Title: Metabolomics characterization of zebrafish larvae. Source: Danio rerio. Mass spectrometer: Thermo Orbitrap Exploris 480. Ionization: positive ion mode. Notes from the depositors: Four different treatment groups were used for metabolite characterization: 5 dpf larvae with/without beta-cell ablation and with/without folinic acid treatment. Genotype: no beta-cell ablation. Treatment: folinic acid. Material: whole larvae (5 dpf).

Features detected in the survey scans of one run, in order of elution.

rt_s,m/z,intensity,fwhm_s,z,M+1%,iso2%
371,326.378,1.3e5,6,-,-,-
371,243.198,1.2e5,7,-,-,-
371,251.123,1.1e5,5,-,-,-
371,366.133,1.1e5,4,-,-,-
371,225.085,1.0e5,4,-,-,-
371,539.248,7.7e4,4,-,-,-
371,786.505,7.4e4,18,-,-,-
372,244.201,7.1e5,7,-,-,-
372,184.097,5.1e5,4,-,-,-
372,328.197,4.5e5,3,-,-,-
372,342.212,3.6e5,3,-,-,-
372,228.138,3.6e5,4,-,-,-
372,360.363,3.3e5,5,1,19,-
372,212.135,3.2e5,4,-,-,-
372,363.163,3.0e5,3,-,-,-
372,298.186,3.0e5,4,-,-,-
372,284.171,2.6e5,3,-,-,-
372,335.111,2.5e5,3,-,-,-
372,447.151,2.2e5,4,-,-,-
372,341.181,2.1e5,3,-,-,-
372,221.115,1.8e5,4,-,-,-
372,240.144,1.5e5,5,-,-,-
372,232.149,1.4e5,4,-,-,-
372,291.084,1.3e5,4,-,-,-
372,407.189,1.2e5,3,-,-,-
372,82.048,9.8e4,32,-,-,-
372,362.207,9.0e4,5,-,-,-
372,330.166,8.8e4,5,-,-,-
372,311.182,8.4e4,4,-,-,-
372,164.038,7.6e4,6,-,-,-
372,211.132,7.0e4,3,-,-,-
373,226.129,4.4e5,4,-,-,-
373,405.177,4.3e5,4,1,25,-
373,330.060,4.3e5,4,-,-,-
373,289.158,3.6e5,4,1,18,-
373,262.111,2.9e5,5,-,-,-
373,392.128,2.9e5,3,-,-,-
373,286.140,1.9e5,5,-,-,-
373,254.160,1.7e5,5,-,-,-
373,289.139,1.6e5,4,-,-,-
373,127.033,1.5e5,5,-,-,-
373,355.208,1.4e5,3,-,-,-
373,416.152,1.3e5,5,-,-,-
373,182.067,1.3e5,12,-,-,-
373,239.070,1.2e5,4,-,-,-
373,235.118,1.0e5,3,-,-,-
373,238.049,9.6e4,3,-,-,-
373,258.054,9.0e4,3,-,-,-
373,207.123,7.3e4,3,-,-,-
373,191.091,7.0e4,3,-,-,-
373,156.077,6.4e5,5,-,-,-
373,377.146,6.3e5,14,1,20,-
373,262.038,5.1e5,4,-,-,-
373,216.044,4.4e5,5,-,-,-
373,187.057,3.6e5,5,-,-,-
373,344.075,3.1e5,4,-,-,-
373,154.043,2.3e5,5,-,-,-
373,302.305,2.1e5,12,1,25,76
373,330.130,2.0e5,4,-,-,-
373,205.071,1.8e5,14,-,-,-
373,489.231,1.8e5,5,-,-,-
373,176.092,1.7e5,3,-,-,-
373,203.103,1.4e5,7,-,-,-
373,88.022,1.3e5,4,-,-,-
373,328.132,1.2e5,4,-,-,-
373,364.099,1.1e5,5,-,-,-
373,252.038,9.7e4,6,-,-,-
373,364.142,8.7e4,27,-,-,-
373,280.140,8.6e4,10,-,-,-
373,393.175,8.3e4,3,-,-,-
373,370.087,8.2e4,3,-,-,-
373,294.155,7.9e4,41,-,-,-
373,169.061,7.9e4,4,-,-,-
373,233.113,7.9e4,4,-,-,-
373,278.106,7.6e4,7,-,-,-
373,312.119,7.3e4,3,-,-,-
373,189.087,7.0e4,3,-,-,-
374,159.058,6.5e5,4,-,-,-
374,379.159,5.1e5,4,-,-,-
374,182.102,2.6e5,5,-,-,-
374,457.145,2.2e5,4,1,27,-
374,704.274,1.5e5,3,-,-,-
374,302.117,1.4e5,3,-,-,-
374,301.096,1.4e5,4,-,-,-
374,165.076,1.3e5,4,-,-,-
374,258.169,1.2e5,12,-,-,-
374,374.203,1.2e5,3,-,-,-
374,310.084,1.2e5,5,-,-,-
374,333.123,1.1e5,3,-,-,-
374,329.128,1.1e5,5,-,-,-
374,372.135,1.1e5,5,-,-,-
374,146.081,8.9e4,3,-,-,-
374,292.049,8.3e4,3,-,-,-
374,158.051,7.8e4,3,-,-,-
375,399.338,4.3e5,4,1,37,-
375,192.069,3.9e5,5,-,-,-
375,239.100,2.0e5,3,-,-,-
375,399.261,2.0e5,5,-,-,-
375,212.067,1.7e5,5,-,-,-
375,275.171,1.5e5,5,-,-,-
